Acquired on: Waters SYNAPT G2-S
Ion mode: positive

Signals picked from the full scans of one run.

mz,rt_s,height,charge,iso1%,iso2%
760.208,380,3.7e3,-,-,-
550.619,380,1.1e3,-,-,-
779.138,380,5.6e2,-,-,-
687.189,387,1.3e3,-,-,-
550.625,389,7.8e2,-,-,-
388.387,390,9.4e2,1,37,-
169.131,390,5.9e2,-,-,-
835.226,405,1.7e3,-,-,-
762.207,409,1.0e3,-,-,-
385.140,411,5.7e2,-,-,-
833.228,416,3.4e3,-,-,-
688.188,418,5.5e2,-,-,-
423.194,420,7.9e2,-,-,-
612.173,427,7.5e2,-,-,-
388.389,446,6.9e2,-,-,-
687.197,451,7.0e2,-,-,-
265.112,456,1.6e3,-,-,-
359.118,458,1.8e3,1,24,-
762.212,458,8.8e2,-,-,-
169.131,458,6.3e2,-,-,-
326.373,459,7.5e2,-,-,-
459.468,461,1.5e3,-,-,-
281.086,463,1.5e3,1,20,-
402.092,463,1.0e3,1,40,16
289.067,463,9.9e2,-,-,-
386.118,463,7.3e2,-,-,-
194.075,463,5.5e2,-,-,-
288.083,464,8.9e2,-,-,-
430.154,464,6.9e2,-,-,-
275.101,465,1.2e3,-,-,-
252.140,465,8.1e2,-,-,-
385.140,465,6.3e2,-,-,-
168.045,466,7.0e2,-,-,-
423.192,468,9.0e2,-,-,-
150.110,468,8.2e2,-,-,-
294.169,468,7.8e2,-,-,-
439.166,468,6.3e2,-,-,-
355.066,472,5.9e2,-,-,-
611.174,482,9.6e2,-,-,-
836.225,498,8.2e2,-,-,-
687.190,499,1.1e3,-,-,-
612.166,516,6.3e2,-,-,-
224.091,518,5.8e2,-,-,-
288.083,525,8.9e2,-,-,-
231.062,528,1.0e3,-,-,-
836.229,529,6.6e2,-,-,-
446.130,532,7.1e2,-,-,-
687.196,536,7.0e2,-,-,-
611.181,537,6.6e2,-,-,-
281.047,538,5.9e2,-,-,-
375.092,540,3.0e3,-,-,-
402.092,540,1.5e3,1,39,21
446.127,540,1.1e3,-,-,-
304.056,540,6.6e2,-,-,-
302.101,541,5.8e2,-,-,-
226.177,541,5.7e2,-,-,-
164.089,542,1.3e3,-,-,-
118.084,542,9.4e2,-,-,-
432.173,542,8.5e2,-,-,-
346.128,542,5.7e2,-,-,-
236.146,543,2.2e3,-,-,-
268.100,543,1.3e3,-,-,-
182.078,543,1.2e3,-,-,-
136.060,543,1.2e3,-,-,-
186.103,543,1.1e3,-,-,-
230.092,543,1.1e3,-,-,-
154.084,543,9.8e2,-,-,-
149.025,543,9.7e2,-,-,-
312.150,543,7.3e2,-,-,-
408.174,543,6.5e2,-,-,-
295.125,543,6.2e2,-,-,-
189.084,543,5.9e2,-,-,-
240.229,543,5.8e2,-,-,-
688.187,547,5.6e2,-,-,-
446.128,550,1.2e3,-,-,-
287.088,550,6.5e2,-,-,-
302.097,550,5.8e2,-,-,-
305.041,550,5.6e2,-,-,-
402.092,551,1.6e3,-,-,-
401.114,551,1.2e3,-,-,-
288.083,551,1.1e3,1,18,-
430.154,551,9.6e2,1,25,-
359.119,553,2.3e3,-,-,-
281.085,553,1.4e3,-,-,-
231.062,553,1.1e3,-,-,-
687.197,553,8.3e2,-,-,-
423.192,555,6.7e2,-,-,-
299.105,556,2.9e3,-,-,-
385.141,556,1.3e3,-,-,-
150.110,556,8.7e2,-,-,-
241.268,556,8.4e2,-,-,-
331.056,556,6.8e2,-,-,-
230.244,556,5.8e2,-,-,-
375.092,557,2.5e3,-,-,-
315.080,557,2.1e3,1,19,-
265.112,557,1.8e3,1,20,-
289.067,557,1.1e3,1,20,-
386.118,557,9.3e2,1,19,-
487.151,557,6.9e2,-,-,-
471.175,557,6.1e2,-,-,-
310.127,559,9.3e2,-,-,-
236.146,561,2.9e3,-,-,-
298.143,561,1.9e3,1,19,-
186.103,561,9.7e2,-,-,-
254.098,561,6.4e2,-,-,-
240.229,561,6.3e2,-,-,-
154.084,561,6.1e2,-,-,-
189.084,561,5.8e2,-,-,-
346.127,561,5.7e2,-,-,-
164.089,562,9.5e2,-,-,-
182.079,562,9.2e2,-,-,-
118.084,562,8.3e2,-,-,-
752.628,562,6.5e2,-,-,-
280.960,563,1.6e3,-,-,-
158.948,563,1.1e3,-,-,-
182.985,563,6.8e2,-,-,-
318.914,563,5.9e2,-,-,-
226.104,565,1.7e3,-,-,-
515.529,565,1.3e3,-,-,-
432.173,565,5.9e2,1,32,-
230.092,566,5.9e2,-,-,-
834.226,569,2.1e3,-,-,-
279.089,570,7.9e2,1,25,-
289.067,570,7.1e2,-,-,-
288.083,571,8.2e2,-,-,-
359.119,573,1.7e3,1,22,7
385.140,573,9.7e2,1,24,-
430.154,573,7.1e2,-,-,-
265.112,578,1.1e3,-,-,-
299.105,579,2.3e3,1,19,-
231.063,579,1.0e3,-,-,-
487.149,579,5.6e2,-,-,-
315.079,581,1.8e3,-,-,-
375.092,582,2.0e3,-,-,-
402.092,582,1.1e3,-,-,-
401.114,582,9.5e2,-,-,-
446.129,582,8.0e2,-,-,-
386.118,582,7.1e2,-,-,-
281.085,583,1.4e3,-,-,-
293.093,589,7.1e2,-,-,-
280.960,593,1.2e3,-,-,-
182.984,595,6.9e2,-,-,-
685.192,600,2.6e3,-,-,-
158.948,601,8.1e2,-,-,-
149.024,609,6.3e2,-,-,-
688.188,609,5.7e2,-,-,-
432.172,612,6.0e2,-,-,-
401.116,615,8.3e2,1,32,-
738.611,615,6.7e2,-,-,-
346.127,615,5.5e2,-,-,-
762.210,619,6.1e2,-,-,-
164.089,620,8.1e2,-,-,-
230.092,624,9.1e2,-,-,-
240.229,632,6.8e2,-,-,-
186.103,633,1.1e3,1,19,-
835.234,635,9.6e2,-,-,-
738.605,636,5.9e2,-,-,-
836.223,640,6.0e2,-,-,-
150.110,641,6.7e2,-,-,-
666.574,647,9.8e2,-,-,-
392.240,647,7.2e2,-,-,-
515.530,649,1.0e3,-,-,-
236.145,650,3.4e3,-,-,-
168.045,650,9.8e2,-,-,-
297.140,651,1.2e4,-,-,-
666.575,651,1.1e3,-,-,-
154.084,651,7.8e2,-,-,-
118.084,651,7.4e2,-,-,-
268.100,652,1.8e3,1,18,-
765.629,652,8.4e2,-,-,-
612.170,653,6.0e2,1,47,-
386.117,654,7.3e2,-,-,-
695.618,654,6.2e2,-,-,-
619.337,655,1.4e3,2,68,-
651.556,657,8.1e2,1,51,-
681.564,657,5.8e2,-,-,-
665.571,658,2.4e3,-,-,-
265.112,658,1.4e3,-,-,-
300.108,659,7.1e2,-,-,-
487.149,659,6.3e2,1,31,-
334.132,659,6.2e2,-,-,-
302.099,659,5.7e2,-,-,-
385.140,660,1.5e3,1,21,-
310.127,661,1.3e3,-,-,-
287.088,663,6.4e2,-,-,-
712.368,664,7.9e3,2,86,-
388.388,664,6.0e2,1,34,-
402.091,665,1.5e3,-,-,-
723.359,665,7.7e2,2,75,-
299.105,666,4.0e3,-,-,-
224.090,666,6.8e2,-,-,-
189.086,666,6.3e2,-,-,-
471.176,667,7.7e2,-,-,-
302.100,669,7.6e2,-,-,-
557.212,669,6.0e2,-,-,-
228.086,669,6.0e2,-,-,-
375.092,670,2.3e3,-,-,-
289.067,670,1.1e3,-,-,-
386.118,671,1.1e3,1,30,-
208.167,671,7.3e2,-,-,-
